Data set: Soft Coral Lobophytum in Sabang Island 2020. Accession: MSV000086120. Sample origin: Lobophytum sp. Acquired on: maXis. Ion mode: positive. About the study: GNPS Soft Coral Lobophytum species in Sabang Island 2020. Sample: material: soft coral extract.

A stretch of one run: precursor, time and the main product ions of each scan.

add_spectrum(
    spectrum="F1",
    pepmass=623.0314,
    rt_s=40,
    MZ=np.array([623.0319, 540.0037, 477.9846, 558.0162, 393.9627, 475.9894, 455.9825, 413.9702, 541.0054, 415.9668, 331.9413, 351.9496, 289.9295, 457.9778]),
    height=np.array([1000, 908, 341, 298, 212, 189, 172, 125, 107, 104, 103, 73, 64, 58])
)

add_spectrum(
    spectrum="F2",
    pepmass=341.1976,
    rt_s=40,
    MZ=np.array([341.1973, 339.1818, 145.0759, 93.0361, 162.8959, 143.0585, 147.0903, 149.0708, 171.0536, 147.0526, 105.0375, 109.0305, 153.0668, 177.0306]),
    height=np.array([1000, 191, 103, 88, 73, 72, 69, 67, 67, 63, 63, 63, 62, 60])
)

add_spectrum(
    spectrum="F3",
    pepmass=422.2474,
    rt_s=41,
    MZ=np.array([376.2386, 389.1839, 422.2466, 358.2267, 377.2393, 207.1043, 206.0948, 361.2161, 145.0735, 378.2502, 169.0775, 91.0206, 147.0547, 123.0503]),
    height=np.array([1000, 232, 229, 209, 191, 180, 143, 118, 112, 111, 111, 104, 101, 96])
)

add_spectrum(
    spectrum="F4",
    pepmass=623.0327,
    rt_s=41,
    MZ=np.array([623.0321, 540.0038, 477.9841, 558.0146, 393.9625, 475.9890, 455.9813, 413.9708, 415.9648, 541.0068, 331.9430, 351.9503, 457.9797, 289.9292]),
    height=np.array([1000, 900, 335, 312, 214, 207, 173, 132, 127, 127, 115, 86, 64, 46])
)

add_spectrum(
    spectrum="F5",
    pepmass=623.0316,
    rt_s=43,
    MZ=np.array([623.0323, 540.0040, 477.9847, 558.0138, 393.9629, 475.9893, 455.9834, 415.9666, 413.9683, 541.0052, 331.9436, 351.9508, 289.9277, 457.9788]),
    height=np.array([1000, 926, 349, 285, 211, 211, 172, 130, 108, 105, 88, 74, 54, 48])
)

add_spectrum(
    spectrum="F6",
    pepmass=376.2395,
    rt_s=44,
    MZ=np.array([376.2390, 133.0727, 145.0749, 358.2288, 157.0766, 189.0674, 121.0722, 177.0681, 267.1578, 131.0573, 119.0552, 183.0936, 171.0943, 295.1553]),
    height=np.array([1000, 105, 105, 105, 94, 89, 87, 87, 81, 80, 79, 76, 76, 70])
)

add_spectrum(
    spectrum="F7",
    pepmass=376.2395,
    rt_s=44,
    MZ=np.array([376.2395, 145.0751, 157.0762, 105.0370, 183.0956, 107.0536, 175.0871, 133.0709, 159.0538, 209.1126, 159.0904, 109.0328, 181.0800, 267.1608]),
    height=np.array([1000, 454, 365, 329, 280, 275, 265, 223, 222, 206, 203, 200, 195, 193])
)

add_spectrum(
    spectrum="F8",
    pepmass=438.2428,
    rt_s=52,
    MZ=np.array([276.1447, 360.2076, 277.1469, 358.2273, 207.1049, 392.2343, 361.2103, 206.0982, 192.0814, 375.2286, 262.1246, 261.1198, 278.1513]),
    height=np.array([1000, 239, 177, 113, 96, 61, 52, 47, 42, 39, 34, 32, 30])
)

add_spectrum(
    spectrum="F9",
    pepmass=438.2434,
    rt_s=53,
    MZ=np.array([276.1444, 277.1478, 360.2059, 207.1049, 358.2251, 192.0805, 361.2145, 392.2345, 206.0957, 346.2258, 374.2263, 131.0543, 376.2416, 375.2368]),
    height=np.array([1000, 217, 211, 151, 102, 87, 82, 72, 70, 67, 46, 44, 41, 40])
)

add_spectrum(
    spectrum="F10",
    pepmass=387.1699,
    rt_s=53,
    MZ=np.array([387.1707, 385.1529, 341.1248, 341.1669, 301.1227, 353.1629, 343.1409, 371.1720, 352.2352, 359.1686, 299.1403, 157.0781, 107.0549, 105.0384]),
    height=np.array([1000, 447, 420, 420, 368, 311, 293, 269, 259, 251, 231, 206, 202, 186])
)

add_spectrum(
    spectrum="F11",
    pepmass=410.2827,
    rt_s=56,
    MZ=np.array([390.2115, 392.2077, 391.2139, 119.0559, 408.2561, 157.0742, 147.0877, 408.2169, 161.0720, 153.0669, 105.0377, 121.0712, 373.1874, 142.0548]),
    height=np.array([1000, 283, 236, 184, 127, 118, 109, 93, 92, 89, 89, 86, 83, 82])
)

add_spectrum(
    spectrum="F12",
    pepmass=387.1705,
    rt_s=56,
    MZ=np.array([387.1682, 357.1568, 385.1507, 341.1615, 301.1260, 355.1407, 359.1796, 121.0728, 345.1617, 97.0333, 295.1493, 147.0559, 299.1413, 325.2009]),
    height=np.array([1000, 584, 500, 405, 358, 296, 265, 263, 257, 253, 249, 239, 237, 237])
)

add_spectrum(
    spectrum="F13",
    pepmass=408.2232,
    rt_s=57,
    MZ=np.array([390.2113, 392.2098, 391.2140, 354.2336, 119.0563, 408.2241, 393.2113, 157.0786, 145.0745, 105.0377, 406.2501, 91.0201]),
    height=np.array([1000, 259, 194, 85, 51, 45, 44, 40, 38, 32, 32, 32])
)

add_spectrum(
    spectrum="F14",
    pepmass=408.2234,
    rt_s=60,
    MZ=np.array([390.2110, 392.2100, 391.2159, 354.2335, 119.0544, 408.2222, 393.2166]),
    height=np.array([1000, 263, 167, 80, 80, 44, 34])
)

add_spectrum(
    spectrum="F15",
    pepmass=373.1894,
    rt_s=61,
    MZ=np.array([373.1898, 371.1727, 327.1486, 119.0562, 107.0544, 345.1584, 239.1629, 273.1297, 341.1608, 145.0749, 329.1587, 121.0359, 195.0502, 137.0317]),
    height=np.array([1000, 400, 114, 111, 107, 97, 88, 84, 78, 77, 76, 75, 71, 69])
)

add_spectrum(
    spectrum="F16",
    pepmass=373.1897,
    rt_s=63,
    MZ=np.array([373.1909, 371.1747, 119.0568, 107.0517, 329.1612, 199.0965, 343.1710, 357.1978, 161.0716, 341.1657, 147.0528, 169.0776, 109.0360, 98.0271]),
    height=np.array([1000, 412, 142, 104, 93, 90, 86, 85, 82, 81, 75, 66, 66, 63])
)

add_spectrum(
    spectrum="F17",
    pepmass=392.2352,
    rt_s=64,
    MZ=np.array([332.2094, 314.1766, 360.2050, 392.2339, 179.0461, 149.0712, 145.0752, 266.1245, 318.1929, 149.0328, 165.0297, 189.0688, 203.0853, 105.0368]),
    height=np.array([1000, 614, 454, 438, 383, 376, 327, 317, 304, 299, 296, 292, 287, 271])
)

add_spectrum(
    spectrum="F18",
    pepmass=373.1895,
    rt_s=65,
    MZ=np.array([373.1890, 371.1739, 329.1648, 371.2124, 357.1919, 275.1093, 299.1495, 317.1607, 115.0259, 329.2000, 308.9821, 119.0571, 245.9213, 327.1431]),
    height=np.array([1000, 355, 204, 162, 88, 82, 82, 82, 79, 73, 72, 67, 66, 65])
)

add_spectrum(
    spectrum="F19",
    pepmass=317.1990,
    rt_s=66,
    MZ=np.array([161.0712, 105.0374, 119.0560, 131.0570, 159.0907, 175.0887, 157.0749, 145.0748, 171.0940, 143.0581, 133.0732, 107.0535, 169.0768, 147.0903]),
    height=np.array([1000, 957, 928, 731, 712, 606, 604, 588, 570, 563, 561, 554, 517, 463])
)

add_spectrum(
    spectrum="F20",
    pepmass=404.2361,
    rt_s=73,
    MZ=np.array([358.2254, 359.2309, 346.2267, 207.1060, 119.0560, 369.1595, 404.2410, 135.0520, 143.0590, 163.0496, 161.0350, 357.1306, 147.0576, 157.0753]),
    height=np.array([1000, 221, 128, 94, 84, 84, 79, 66, 65, 64, 59, 55, 49, 47])
)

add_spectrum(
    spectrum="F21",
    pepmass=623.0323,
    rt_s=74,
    MZ=np.array([623.0326, 540.0038, 477.9855, 558.0148, 475.9894, 393.9618, 455.9824, 415.9647, 413.9689, 541.0054, 331.9434, 351.9501, 353.9454, 457.9781]),
    height=np.array([1000, 883, 346, 296, 219, 196, 176, 134, 119, 100, 91, 82, 53, 50])
)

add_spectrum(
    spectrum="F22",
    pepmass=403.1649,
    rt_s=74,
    MZ=np.array([369.1583, 358.2281, 370.1627, 403.1643, 161.0377, 163.0861, 257.0623, 341.1949, 135.0524, 371.1393, 360.2385, 359.2329, 91.0207, 206.0970]),
    height=np.array([1000, 392, 173, 113, 78, 76, 72, 64, 64, 64, 63, 63, 61, 61])
)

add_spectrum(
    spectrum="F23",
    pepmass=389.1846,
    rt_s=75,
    MZ=np.array([389.1846, 387.1697, 343.1412, 341.1665, 371.1680, 387.2118, 357.1552, 149.0665, 344.1375, 345.1569, 355.1470, 109.0352, 360.1865, 105.0425]),
    height=np.array([1000, 382, 326, 318, 238, 213, 210, 170, 166, 165, 152, 127, 125, 117])
)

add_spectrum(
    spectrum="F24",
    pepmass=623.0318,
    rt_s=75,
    MZ=np.array([623.0328, 540.0036, 477.9845, 558.0139, 393.9633, 475.9904, 455.9825, 413.9693, 415.9657, 541.0054, 331.9437, 351.9505, 289.9297, 329.9469]),
    height=np.array([1000, 908, 346, 280, 207, 195, 174, 123, 121, 106, 103, 75, 66, 54])
)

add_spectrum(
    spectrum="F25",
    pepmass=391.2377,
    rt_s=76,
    MZ=np.array([391.2375, 389.1839, 343.1422, 145.0737, 389.2240, 361.2270, 357.1563, 229.1086, 371.1772, 147.0524, 359.2153, 161.0717, 177.0631, 163.0516]),
    height=np.array([1000, 170, 89, 69, 66, 53, 38, 35, 33, 33, 33, 32, 31, 30])
)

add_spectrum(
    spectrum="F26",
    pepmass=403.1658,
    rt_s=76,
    MZ=np.array([369.1584, 370.1621, 358.2266, 301.1674, 257.0617, 371.1613, 359.2259, 135.0524, 171.0912, 329.1277, 357.1588, 373.2412, 183.0939, 355.1363]),
    height=np.array([1000, 164, 135, 131, 127, 126, 109, 108, 99, 87, 78, 77, 75, 75])
)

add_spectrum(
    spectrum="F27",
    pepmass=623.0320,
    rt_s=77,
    MZ=np.array([623.0314, 540.0036, 477.9858, 558.0140, 393.9623, 475.9904, 455.9830, 413.9698, 415.9650, 331.9418, 351.9503, 541.0062, 289.9293, 269.9231]),
    height=np.array([1000, 992, 364, 307, 220, 214, 178, 145, 132, 111, 95, 92, 66, 54])
)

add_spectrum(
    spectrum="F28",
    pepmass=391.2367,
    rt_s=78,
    MZ=np.array([391.2347, 389.1865, 347.2135, 109.0338, 163.0879, 145.0743, 131.0576, 149.0709, 119.0553, 157.0770, 91.0203, 107.0541, 133.0736, 255.1583]),
    height=np.array([1000, 579, 488, 413, 337, 290, 242, 234, 212, 205, 203, 196, 194, 180])
)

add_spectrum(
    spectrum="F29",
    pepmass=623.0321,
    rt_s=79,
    MZ=np.array([623.0312, 540.0035, 477.9857, 558.0154, 475.9877, 455.9817, 393.9631, 415.9659, 413.9701, 331.9421, 541.0063, 351.9496, 457.9805, 289.9301]),
    height=np.array([1000, 886, 291, 283, 202, 181, 167, 118, 109, 105, 85, 76, 66, 46])
)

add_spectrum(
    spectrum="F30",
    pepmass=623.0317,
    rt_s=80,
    MZ=np.array([623.0323, 540.0045, 477.9851, 558.0149, 475.9897, 393.9637, 455.9828, 413.9696, 331.9424, 415.9655, 541.0052, 351.9491, 457.9780, 289.9303]),
    height=np.array([1000, 941, 382, 316, 203, 191, 184, 149, 131, 129, 114, 92, 65, 64])
)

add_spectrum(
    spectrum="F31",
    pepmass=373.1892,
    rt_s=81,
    MZ=np.array([373.1886, 371.1764, 131.0559, 247.9171, 356.2507, 169.0786, 355.9468, 371.2130, 147.0529, 145.0742, 341.1956, 355.1697, 217.1017, 91.0191]),
    height=np.array([1000, 198, 153, 131, 103, 102, 96, 91, 91, 79, 79, 79, 72, 70])
)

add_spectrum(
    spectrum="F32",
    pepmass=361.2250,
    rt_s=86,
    MZ=np.array([359.1732, 361.2239, 359.2090, 133.0742, 145.0755, 171.0935, 91.0190, 119.0561, 93.0361, 131.0548, 183.0951, 105.0373, 165.0669, 149.0713]),
    height=np.array([1000, 827, 442, 254, 229, 207, 173, 165, 156, 151, 145, 143, 137, 136])
)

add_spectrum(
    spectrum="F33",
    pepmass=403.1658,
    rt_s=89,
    MZ=np.array([369.1576, 370.1615, 357.1619, 371.1657, 95.0529, 257.0646, 115.9281, 401.1867, 373.1600, 93.0350, 145.0730, 119.0550, 147.0945, 117.0398]),
    height=np.array([1000, 306, 136, 114, 112, 107, 105, 99, 97, 90, 77, 69, 63, 61])
)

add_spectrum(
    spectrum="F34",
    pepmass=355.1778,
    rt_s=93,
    MZ=np.array([355.1777, 119.0567, 149.0704, 107.0538, 133.0738, 121.0733, 143.0580, 131.0550, 145.0736, 91.0203, 130.9721, 120.0564, 201.0235, 270.9053]),
    height=np.array([1000, 81, 74, 73, 63, 61, 54, 51, 51, 47, 45, 45, 45, 43])
)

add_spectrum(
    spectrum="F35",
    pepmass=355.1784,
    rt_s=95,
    MZ=np.array([355.1783, 133.0738, 109.0345, 93.0360, 157.0722, 175.0767, 159.0579, 353.1646, 341.1635, 129.0409, 119.0552, 177.1030, 90.9413, 107.0536]),
    height=np.array([1000, 63, 62, 54, 50, 47, 45, 43, 40, 39, 39, 36, 35, 35])
)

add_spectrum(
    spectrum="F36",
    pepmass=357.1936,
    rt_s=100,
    MZ=np.array([357.1923, 355.1797, 131.0576, 135.0509, 307.0627, 105.0377, 355.2162, 196.9283, 135.0850, 132.0589, 95.0522, 137.0687, 187.0890, 133.0708]),
    height=np.array([1000, 236, 78, 72, 70, 69, 68, 65, 59, 57, 55, 54, 53, 52])
)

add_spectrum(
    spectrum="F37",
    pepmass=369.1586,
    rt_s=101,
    MZ=np.array([369.1578, 119.0558, 145.0771, 105.0368, 121.0326, 313.1212, 175.0519, 137.0641, 270.8953, 221.1053, 157.0749, 327.2192, 213.1017, 123.0527]),
    height=np.array([1000, 106, 78, 71, 59, 59, 56, 52, 49, 47, 46, 45, 44, 43])
)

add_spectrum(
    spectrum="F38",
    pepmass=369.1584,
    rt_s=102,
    MZ=np.array([369.1577, 119.0547, 143.0559, 105.0376, 95.0144, 133.0719, 93.0364, 137.0703, 177.0645, 175.0885, 247.9126, 242.1953, 167.0470, 151.0842]),
    height=np.array([1000, 126, 112, 88, 81, 78, 73, 73, 73, 71, 71, 67, 66, 58])
)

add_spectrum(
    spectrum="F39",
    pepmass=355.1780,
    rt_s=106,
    MZ=np.array([355.1779, 171.0896, 173.1109, 107.0552, 144.0671, 220.9154, 125.0646, 175.0867, 197.0290, 159.0563, 170.0848, 133.0731, 121.0719, 159.0911]),
    height=np.array([1000, 76, 66, 40, 37, 37, 36, 35, 32, 31, 31, 30, 29, 27])
)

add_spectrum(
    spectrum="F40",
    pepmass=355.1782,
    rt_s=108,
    MZ=np.array([355.1778, 133.0744, 157.0730, 119.0543, 145.0726, 177.0662, 159.0966, 161.0729, 147.0902, 221.1143, 109.0341, 105.0376, 163.0467, 215.1246]),
    height=np.array([1000, 49, 43, 41, 40, 38, 38, 36, 28, 26, 25, 23, 23, 22])
)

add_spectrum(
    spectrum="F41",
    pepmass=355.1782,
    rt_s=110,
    MZ=np.array([355.1775, 105.0375, 119.0554, 140.9965, 131.0571, 157.0754, 107.0538, 145.0738, 159.0074, 133.0720, 169.0795, 255.0411, 197.1145, 143.0572]),
    height=np.array([1000, 38, 34, 29, 29, 28, 23, 23, 21, 20, 19, 18, 17, 17])
)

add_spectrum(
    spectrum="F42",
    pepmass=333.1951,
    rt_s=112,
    MZ=np.array([157.0755, 171.0937, 209.1117, 145.0743, 183.0931, 169.0777, 143.0576, 105.0376, 159.0911, 131.0562, 149.0336, 181.0777, 119.0556, 93.0359]),
    height=np.array([1000, 854, 803, 788, 662, 660, 659, 630, 623, 609, 577, 574, 553, 523])
)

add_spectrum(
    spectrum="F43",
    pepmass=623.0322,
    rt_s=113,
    MZ=np.array([623.0317, 540.0032, 477.9844, 558.0150, 475.9897, 393.9625, 455.9818, 413.9698, 415.9664, 331.9436, 541.0056, 351.9518, 457.9788, 353.9488]),
    height=np.array([1000, 887, 332, 260, 184, 152, 142, 113, 96, 90, 85, 73, 46, 44])
)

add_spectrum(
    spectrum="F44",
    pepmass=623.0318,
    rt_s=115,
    MZ=np.array([623.0320, 540.0040, 477.9848, 558.0153, 393.9619, 475.9897, 455.9814, 413.9687, 331.9422, 415.9662, 541.0063, 351.9490, 289.9292, 457.9792]),
    height=np.array([1000, 916, 325, 276, 207, 191, 173, 126, 115, 108, 95, 70, 64, 56])
)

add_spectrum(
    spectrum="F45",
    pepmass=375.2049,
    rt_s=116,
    MZ=np.array([375.2057, 373.1889, 301.1631, 145.0745, 373.1565, 157.0761, 327.1520, 107.0536, 159.0941, 169.0747, 151.0475, 373.2408, 161.0720, 191.0837]),
    height=np.array([1000, 488, 280, 192, 160, 154, 129, 112, 88, 76, 73, 73, 68, 68])
)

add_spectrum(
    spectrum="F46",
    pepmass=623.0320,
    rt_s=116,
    MZ=np.array([623.0323, 540.0040, 477.9848, 558.0157, 393.9631, 475.9897, 455.9812, 413.9691, 415.9637, 331.9433, 541.0052, 351.9512, 457.9763, 289.9280]),
    height=np.array([1000, 888, 324, 282, 205, 190, 163, 129, 112, 94, 88, 85, 67, 55])
)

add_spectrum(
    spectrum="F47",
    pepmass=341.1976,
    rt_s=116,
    MZ=np.array([341.1967, 163.1096, 246.1706, 162.1025, 339.1782, 93.0368, 180.0728, 134.0663, 148.0885, 185.1128, 157.0739, 123.0776, 255.1873, 256.1207]),
    height=np.array([1000, 460, 242, 193, 189, 71, 71, 70, 69, 68, 66, 63, 60, 58])
)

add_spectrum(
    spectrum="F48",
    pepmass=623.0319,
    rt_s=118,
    MZ=np.array([623.0314, 540.0035, 477.9853, 558.0155, 475.9894, 393.9634, 455.9818, 413.9698, 415.9663, 331.9426, 541.0054, 351.9480, 457.9791, 289.9300]),
    height=np.array([1000, 909, 324, 294, 195, 187, 164, 134, 124, 114, 93, 85, 63, 60])
)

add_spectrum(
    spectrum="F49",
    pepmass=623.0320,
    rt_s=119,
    MZ=np.array([623.0318, 540.0029, 477.9841, 558.0146, 475.9883, 393.9626, 455.9812, 413.9697, 415.9649, 331.9411, 541.0049, 351.9495, 289.9304, 457.9803]),
    height=np.array([1000, 899, 365, 290, 211, 191, 164, 132, 118, 108, 106, 91, 65, 58])
)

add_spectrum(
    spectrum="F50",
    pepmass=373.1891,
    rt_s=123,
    MZ=np.array([373.1885, 371.1732, 84.9924, 327.1415, 297.1942, 356.2487, 371.2107, 315.1485, 145.0719, 357.1919, 107.0533, 301.1614, 341.1587, 247.9167]),
    height=np.array([1000, 521, 337, 254, 189, 165, 164, 152, 142, 133, 131, 127, 127, 116])
)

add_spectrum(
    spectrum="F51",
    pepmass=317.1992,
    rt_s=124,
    MZ=np.array([133.0729, 161.0720, 119.0559, 145.0743, 107.0541, 143.0588, 131.0561, 93.0360, 105.0377, 159.0914, 147.0898, 175.0879, 183.0945, 157.0753]),
    height=np.array([1000, 841, 764, 746, 732, 721, 685, 652, 647, 593, 591, 586, 532, 491])
)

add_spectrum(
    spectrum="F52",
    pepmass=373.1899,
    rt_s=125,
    MZ=np.array([373.1898, 371.1732, 84.9930, 297.1944, 91.0221, 327.1453, 315.1435, 247.9162, 177.1402, 345.1988, 144.0751, 195.0984, 185.0723, 203.0856]),
    height=np.array([1000, 633, 472, 301, 231, 216, 158, 140, 132, 126, 117, 99, 95, 95])
)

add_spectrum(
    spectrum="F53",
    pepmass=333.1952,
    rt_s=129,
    MZ=np.array([119.0546, 157.0760, 105.0381, 169.0770, 107.0536, 143.0591, 121.0713, 133.0735, 159.0910, 197.1102, 145.0736, 171.0923, 95.0524, 131.0573]),
    height=np.array([1000, 997, 942, 828, 789, 781, 776, 649, 640, 635, 613, 612, 506, 505])
)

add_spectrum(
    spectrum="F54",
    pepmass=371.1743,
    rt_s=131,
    MZ=np.array([371.1736, 369.1587, 121.0712, 369.1972, 356.2493, 145.0723, 247.9124, 203.0846, 133.0766, 191.0828, 81.0334, 159.0906, 201.1103, 327.1868]),
    height=np.array([1000, 211, 193, 191, 187, 157, 156, 152, 148, 146, 135, 125, 117, 117])
)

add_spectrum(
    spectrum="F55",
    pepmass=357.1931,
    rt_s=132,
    MZ=np.array([357.1945, 355.1783, 181.0795, 133.0726, 125.0676, 159.0897, 143.0588, 173.1162, 313.2012, 339.1765, 145.0731, 232.9078, 191.0190, 199.1278]),
    height=np.array([1000, 283, 80, 69, 68, 62, 55, 55, 53, 53, 51, 50, 49, 49])
)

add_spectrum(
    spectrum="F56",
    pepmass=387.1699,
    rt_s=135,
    MZ=np.array([387.1689, 353.1615, 385.1928, 341.1232, 371.1803, 177.1107, 157.0744, 107.0539, 359.1798, 181.0798, 385.2322, 105.0381, 385.1530, 187.0497]),
    height=np.array([1000, 413, 413, 387, 335, 281, 254, 240, 240, 216, 211, 205, 198, 196])
)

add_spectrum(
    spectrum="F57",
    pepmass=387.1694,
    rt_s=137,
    MZ=np.array([385.1891, 387.1693, 341.1677, 353.1635, 371.1678, 343.1403, 135.0551, 369.1970, 149.0681, 175.0509, 119.0547, 109.0692, 149.0321, 215.0393]),
    height=np.array([1000, 557, 427, 323, 187, 184, 182, 144, 138, 130, 128, 127, 127, 124])
)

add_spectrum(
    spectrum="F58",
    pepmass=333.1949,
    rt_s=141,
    MZ=np.array([157.0763, 209.1115, 105.0374, 145.0750, 169.0771, 119.0554, 171.0924, 143.0583, 131.0566, 161.0718, 159.0914, 133.0731, 121.0354, 197.1120]),
    height=np.array([1000, 885, 774, 773, 710, 688, 616, 613, 582, 580, 580, 578, 560, 512])
)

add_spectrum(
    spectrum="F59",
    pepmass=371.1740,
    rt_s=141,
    MZ=np.array([371.1748, 354.1708, 105.0382, 107.0543, 93.0360, 369.1582, 119.0553, 171.0944, 339.1465, 79.0188, 369.1978, 327.1449, 353.9455, 159.0909]),
    height=np.array([1000, 200, 154, 140, 108, 108, 104, 96, 84, 81, 79, 76, 75, 74])
)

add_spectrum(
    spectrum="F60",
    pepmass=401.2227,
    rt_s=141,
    MZ=np.array([341.1982, 401.2188, 149.0713, 107.0542, 399.2063, 93.0362, 135.0524, 357.1576, 147.0905, 145.0735, 119.0562, 371.1698, 165.1016, 197.1094]),
    height=np.array([1000, 517, 374, 353, 307, 257, 238, 237, 206, 205, 202, 187, 181, 158])
)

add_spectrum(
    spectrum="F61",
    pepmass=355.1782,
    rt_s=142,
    MZ=np.array([355.1772, 81.0335, 179.0659, 165.1021, 135.0523, 175.0856, 171.0951, 158.0825, 181.0767, 311.1907, 353.1588, 109.0331, 133.0721, 84.9246]),
    height=np.array([1000, 49, 47, 43, 43, 42, 42, 40, 35, 33, 33, 33, 32, 32])
)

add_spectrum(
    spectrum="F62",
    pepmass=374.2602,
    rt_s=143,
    MZ=np.array([374.2600, 133.0731, 119.0568, 121.0719, 105.0377, 161.0706, 163.0505, 131.0568, 173.0758, 159.0553, 109.0694, 143.0562, 171.0929, 81.0346]),
    height=np.array([1000, 213, 197, 194, 155, 133, 125, 121, 119, 117, 116, 110, 106, 106])
)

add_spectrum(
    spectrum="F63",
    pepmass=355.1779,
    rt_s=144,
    MZ=np.array([355.1768, 157.0746, 173.1072, 119.0567, 133.0722, 159.0903, 95.0523, 95.0147, 131.0573, 170.0860, 207.0136, 159.0539, 123.0858, 173.0774]),
    height=np.array([1000, 65, 60, 59, 56, 52, 42, 41, 41, 38, 37, 36, 35, 35])
)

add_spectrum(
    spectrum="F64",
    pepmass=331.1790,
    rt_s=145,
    MZ=np.array([119.0554, 135.0526, 133.0727, 157.0755, 105.0372, 161.0715, 145.0733, 177.0687, 107.0543, 149.0698, 131.0568, 143.0591, 121.0718, 159.0922]),
    height=np.array([1000, 848, 820, 812, 778, 711, 700, 671, 596, 590, 589, 522, 479, 409])
)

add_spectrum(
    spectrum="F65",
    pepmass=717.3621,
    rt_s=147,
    MZ=np.array([371.1733, 370.1654, 369.1592, 353.1626, 257.0991, 354.1696, 372.1762, 373.1875, 339.1448, 173.0336, 647.3183, 271.1151, 189.0672, 717.3611]),
    height=np.array([1000, 909, 636, 230, 189, 188, 149, 128, 123, 123, 102, 100, 97, 91])
)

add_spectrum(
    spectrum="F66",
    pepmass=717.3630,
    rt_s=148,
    MZ=np.array([371.1730, 370.1650, 369.1583, 353.1620, 372.1766, 257.0981, 373.1871, 339.1447, 354.1686, 173.0341, 189.0668, 717.3616, 647.3175, 271.1133]),
    height=np.array([1000, 760, 604, 208, 204, 189, 159, 139, 134, 132, 88, 80, 69, 62])
)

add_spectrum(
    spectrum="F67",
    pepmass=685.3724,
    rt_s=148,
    MZ=np.array([685.3724, 341.1978, 339.1823, 369.1596, 371.1719, 355.1808, 357.1923, 340.1835, 370.1642, 271.1147, 337.1703, 354.1679, 317.2005, 373.1829]),
    height=np.array([1000, 146, 86, 50, 46, 26, 21, 17, 11, 11, 10, 10, 9, 8])
)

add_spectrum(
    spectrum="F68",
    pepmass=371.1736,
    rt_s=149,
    MZ=np.array([325.1298, 371.1737, 326.1330, 257.1000, 339.1437, 173.0336, 271.1153, 189.0646, 327.1402, 301.1273, 201.0663, 340.1479, 341.1614, 273.1331]),
    height=np.array([1000, 270, 176, 170, 166, 142, 68, 65, 47, 45, 44, 44, 43, 41])
)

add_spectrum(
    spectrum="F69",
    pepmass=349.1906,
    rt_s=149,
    MZ=np.array([157.0753, 145.0740, 171.0927, 209.1118, 143.0583, 131.0567, 159.0914, 105.0378, 119.0551, 183.0937, 135.0528, 211.1275, 169.0771, 197.1108]),
    height=np.array([1000, 725, 720, 642, 640, 622, 617, 612, 609, 565, 525, 525, 522, 520])
)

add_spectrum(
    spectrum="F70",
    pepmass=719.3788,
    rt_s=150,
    MZ=np.array([371.1735, 325.1290, 369.1580, 373.1884, 372.1765, 370.1646, 326.1325, 353.1626, 339.1455, 354.1680, 257.0986, 375.2034, 374.1914, 355.1769]),
    height=np.array([1000, 471, 263, 263, 235, 181, 107, 81, 80, 68, 60, 58, 53, 43])
)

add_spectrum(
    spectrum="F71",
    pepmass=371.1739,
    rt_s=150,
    MZ=np.array([325.1294, 326.1325, 339.1460, 371.1736, 301.1287]),
    height=np.array([1000, 135, 107, 97, 33])
)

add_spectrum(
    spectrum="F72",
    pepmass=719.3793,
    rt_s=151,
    MZ=np.array([371.1742, 325.1298, 372.1773, 373.1881, 326.1333, 369.1584, 339.1465, 353.1626, 389.1856, 370.1630, 354.1687]),
    height=np.array([1000, 596, 240, 136, 128, 108, 67, 60, 57, 45, 38])
)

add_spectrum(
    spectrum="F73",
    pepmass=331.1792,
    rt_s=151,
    MZ=np.array([157.0751, 159.0921, 105.0379, 123.0511, 145.0748, 119.0559, 161.0710, 135.0524, 173.0721, 171.0930, 131.0573, 133.0725, 177.0679, 175.0885]),
    height=np.array([1000, 997, 916, 788, 782, 763, 762, 760, 751, 708, 681, 667, 588, 572])
)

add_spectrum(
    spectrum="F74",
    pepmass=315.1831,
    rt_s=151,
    MZ=np.array([157.0751, 133.0726, 105.0376, 145.0746, 171.0934, 183.0940, 197.1112, 119.0547, 169.0767, 211.1279, 209.1134, 143.0579, 161.0710, 107.0545]),
    height=np.array([1000, 923, 824, 789, 735, 684, 655, 643, 642, 638, 595, 586, 570, 543])
)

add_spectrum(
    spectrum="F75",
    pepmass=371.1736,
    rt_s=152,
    MZ=np.array([325.1288, 326.1322, 339.1453, 371.1721]),
    height=np.array([1000, 133, 129, 85])
)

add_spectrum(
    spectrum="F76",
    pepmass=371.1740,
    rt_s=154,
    MZ=np.array([325.1289, 326.1322, 339.1460, 371.1730, 369.1566, 257.0995, 173.0353]),
    height=np.array([1000, 178, 157, 151, 55, 43, 34])
)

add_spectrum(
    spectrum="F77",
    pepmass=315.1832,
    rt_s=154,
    MZ=np.array([105.0377, 133.0732, 177.0670, 159.0905, 161.0723, 145.0753, 119.0555, 157.0757, 131.0573, 171.0922, 169.0772, 197.1113, 93.0356, 149.0701]),
    height=np.array([1000, 973, 865, 856, 815, 812, 809, 749, 740, 725, 704, 649, 613, 608])
)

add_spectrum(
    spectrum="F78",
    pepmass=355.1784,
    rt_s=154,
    MZ=np.array([355.1778, 157.0761, 145.0742, 121.0694, 159.0913, 149.0698, 119.0552, 109.0698, 353.1614, 107.0549, 183.0936, 143.0562, 201.0215, 243.1544]),
    height=np.array([1000, 83, 71, 63, 61, 60, 54, 44, 43, 40, 40, 39, 35, 34])
)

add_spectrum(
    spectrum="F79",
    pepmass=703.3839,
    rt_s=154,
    MZ=np.array([355.1782, 371.1734, 369.1583, 325.1293, 357.1938, 356.1821, 373.1904, 372.1762, 370.1624, 353.1642, 359.2079, 375.2051, 339.1497, 360.2075]),
    height=np.array([1000, 611, 438, 293, 273, 214, 205, 111, 108, 98, 66, 52, 50, 48])
)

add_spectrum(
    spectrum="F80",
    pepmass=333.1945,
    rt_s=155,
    MZ=np.array([157.0755, 119.0558, 159.0919, 145.0745, 131.0571, 123.0511, 169.0769, 171.0928, 185.1100, 107.0539, 105.0381, 121.0347, 175.0893, 133.0730]),
    height=np.array([1000, 881, 860, 850, 755, 709, 708, 655, 612, 598, 578, 549, 523, 517])
)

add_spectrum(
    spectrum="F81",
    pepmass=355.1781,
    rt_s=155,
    MZ=np.array([355.1781, 145.0738, 173.1133, 159.0160, 131.0560, 133.0723, 151.0867, 156.0660, 159.0929, 105.0367, 107.0550, 211.1259, 142.0505, 149.0707]),
    height=np.array([1000, 49, 46, 41, 34, 33, 33, 32, 26, 25, 25, 24, 23, 22])
)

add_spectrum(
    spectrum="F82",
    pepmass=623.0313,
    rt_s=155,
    MZ=np.array([623.0316, 540.0037, 477.9850, 558.0145, 393.9627, 455.9825, 475.9893, 415.9664, 413.9713, 541.0059, 331.9443, 351.9486, 289.9293, 290.9136]),
    height=np.array([1000, 838, 340, 281, 177, 161, 151, 113, 101, 91, 78, 58, 51, 45])
)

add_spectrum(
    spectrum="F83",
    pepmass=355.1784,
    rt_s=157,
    MZ=np.array([355.1775, 159.0168, 119.0553, 131.0598, 353.1601, 145.0731, 133.0721, 121.0375, 93.0354, 123.0510, 91.0232, 121.0706, 202.0764, 180.0737]),
    height=np.array([1000, 51, 34, 29, 20, 20, 20, 19, 19, 19, 17, 16, 16, 15])
)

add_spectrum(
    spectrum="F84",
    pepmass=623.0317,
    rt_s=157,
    MZ=np.array([623.0316, 540.0038, 477.9846, 558.0145, 393.9629, 455.9829, 475.9893, 413.9714, 541.0075, 415.9655, 331.9429, 289.9296, 351.9521, 457.9780]),
    height=np.array([1000, 795, 321, 234, 180, 148, 147, 112, 94, 91, 80, 56, 54, 48])
)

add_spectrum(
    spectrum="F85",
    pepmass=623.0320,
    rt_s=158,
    MZ=np.array([623.0316, 540.0034, 477.9850, 558.0154, 475.9891, 393.9626, 455.9809, 413.9695, 331.9422, 415.9652, 541.0047, 351.9499, 289.9309, 457.9789]),
    height=np.array([1000, 862, 326, 244, 200, 176, 166, 126, 120, 109, 91, 73, 50, 48])
)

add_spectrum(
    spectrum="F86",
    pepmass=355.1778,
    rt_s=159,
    MZ=np.array([355.1777, 145.0740, 121.0714, 105.0393, 175.0864, 171.0917, 353.1608, 133.0734, 135.0897, 157.0755, 93.0342, 180.0757, 223.1316, 131.0557]),
    height=np.array([1000, 54, 49, 47, 44, 42, 37, 33, 29, 26, 26, 26, 25, 25])
)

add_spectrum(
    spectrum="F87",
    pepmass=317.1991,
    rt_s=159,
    MZ=np.array([105.0379, 145.0743, 159.0921, 133.0730, 119.0554, 157.0748, 107.0534, 171.0933, 143.0576, 161.0713, 131.0575, 169.0758, 135.0533, 173.1098]),
    height=np.array([1000, 979, 894, 873, 852, 795, 789, 769, 713, 713, 687, 557, 494, 471])
)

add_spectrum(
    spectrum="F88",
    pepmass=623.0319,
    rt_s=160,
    MZ=np.array([623.0311, 540.0032, 477.9847, 558.0139, 393.9629, 475.9888, 455.9831, 413.9693, 415.9649, 541.0059, 331.9432, 351.9503, 289.9289, 457.9778]),
    height=np.array([1000, 914, 345, 300, 220, 207, 191, 144, 135, 112, 95, 72, 72, 55])
)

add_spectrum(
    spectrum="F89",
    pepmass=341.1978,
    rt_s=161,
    MZ=np.array([341.1966, 183.0974, 107.0535, 339.1811, 119.0555, 143.0566, 149.0707, 142.0528, 160.0988, 181.0763, 185.1068, 147.0862, 93.0337, 123.0897]),
    height=np.array([1000, 172, 119, 93, 84, 79, 78, 76, 67, 66, 66, 65, 62, 61])
)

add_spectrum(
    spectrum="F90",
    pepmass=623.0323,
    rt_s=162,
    MZ=np.array([623.0319, 540.0031, 477.9848, 558.0149, 475.9901, 393.9623, 455.9825, 415.9645, 413.9709, 541.0043, 331.9420, 351.9505, 457.9783, 289.9279]),
    height=np.array([1000, 905, 363, 273, 190, 178, 152, 116, 114, 100, 74, 71, 58, 47])
)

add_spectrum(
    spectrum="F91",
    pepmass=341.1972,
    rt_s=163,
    MZ=np.array([341.1985, 339.1767, 107.0555, 211.1281, 129.0410, 195.0938, 201.1067, 105.0366, 135.0546, 133.0732, 142.0496, 143.0590, 157.0757, 183.0932]),
    height=np.array([1000, 187, 125, 109, 107, 107, 105, 104, 102, 97, 93, 88, 88, 85])
)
